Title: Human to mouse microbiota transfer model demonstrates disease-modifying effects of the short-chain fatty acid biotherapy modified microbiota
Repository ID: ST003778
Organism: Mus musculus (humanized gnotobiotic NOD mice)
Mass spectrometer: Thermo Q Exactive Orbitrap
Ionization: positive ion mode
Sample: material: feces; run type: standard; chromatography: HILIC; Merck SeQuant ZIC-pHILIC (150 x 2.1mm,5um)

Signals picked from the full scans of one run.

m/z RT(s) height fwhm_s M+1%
227.1993 473 1.1e5 8 -
203.9562 473 9.6e4 69 -
440.8303 473 8.9e4 28 -
220.1702 474 4.2e5 49 -
446.8470 474 1.5e5 44 -
150.0273 474 1.3e5 25 -
172.1701 474 1.2e5 17 -
146.0604 474 1.0e5 25 -
198.1131 475 8.9e4 52 -
632.8486 476 1.4e5 45 -
340.1808 476 1.1e5 9 -
570.8489 476 1.1e5 37 -
240.1323 476 9.1e4 24 -
169.0694 477 1.8e5 15 -
453.2783 477 1.6e5 26 -
302.5658 477 1.3e5 14 -
247.0754 478 2.2e5 15 -
308.8863 478 1.5e5 51 -
233.9155 478 1.1e5 20 -
227.1525 478 1.0e5 14 -
374.8580 480 1.4e5 63 -
356.8569 481 1.0e5 46 -
243.1708 481 9.4e4 6 -
340.8815 482 4.6e5 85 -
157.0864 482 1.4e5 28 -
240.1101 483 2.4e5 16 -
174.1130 483 2.1e5 29 -
128.1073 483 9.8e4 47 -
130.1230 483 9.0e4 11 -
156.1023 484 2.6e5 32 -
340.2044 485 1.2e5 4 -
226.1806 485 1.2e5 31 -
208.0836 485 1.1e5 19 -
389.8129 487 9.8e4 15 -
102.0552 487 9.3e4 18 -
358.1437 488 5.9e5 19 -
357.2833 489 1.2e5 28 -
251.0134 489 1.1e5 16 -
227.1993 489 1.1e5 15 -
146.0274 489 1.1e5 12 -
